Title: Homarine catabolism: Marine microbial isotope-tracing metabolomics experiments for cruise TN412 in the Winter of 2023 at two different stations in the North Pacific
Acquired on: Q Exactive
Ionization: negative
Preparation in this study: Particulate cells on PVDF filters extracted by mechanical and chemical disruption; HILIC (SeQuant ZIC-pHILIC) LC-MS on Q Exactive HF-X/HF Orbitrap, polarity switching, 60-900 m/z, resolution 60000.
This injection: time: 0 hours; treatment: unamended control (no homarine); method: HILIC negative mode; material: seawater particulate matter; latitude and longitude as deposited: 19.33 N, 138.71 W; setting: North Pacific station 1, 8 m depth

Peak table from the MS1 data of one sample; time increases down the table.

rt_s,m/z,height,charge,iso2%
495,119.034,3.1e4,-,-
495,239.113,2.8e4,-,-
496,212.877,4.5e4,-,-
497,111.019,4.5e4,-,-
498,162.041,2.1e5,-,-
498,61.004,6.3e4,-,-
498,117.018,4.2e4,-,-
498,123.901,3.3e4,-,-
498,78.918,3.3e4,-,-
499,367.882,4.3e4,-,-
499,161.045,3.8e4,-,-
499,61.115,2.1e5,-,-
504,61.027,8.0e4,-,-
504,150.016,7.0e4,-,-
505,107.035,1.0e5,-,-
505,132.056,9.7e4,-,-
505,250.036,4.3e4,-,-
505,82.960,3.8e4,-,-
505,612.797,3.2e4,-,-
506,159.029,9.0e4,-,-
506,91.029,6.0e4,-,-
506,293.176,4.0e4,-,-
507,167.057,1.4e5,-,-
507,226.942,3.8e4,-,-
508,126.986,4.4e4,-,-
509,61.017,7.1e4,-,-
509,79.956,4.6e4,-,-
511,151.039,4.5e4,-,-
511,199.170,4.1e4,-,-
511,61.027,8.2e4,-,-
512,141.001,9.9e4,-,-
513,139.016,2.0e5,-,-
513,87.008,4.7e4,-,-
514,109.005,4.3e4,-,-
515,96.984,3.9e4,-,-
515,157.011,3.8e4,-,-
516,171.138,4.7e4,-,-
520,293.177,3.0e4,-,-
521,212.132,4.8e4,-,-
521,129.055,4.1e4,-,-
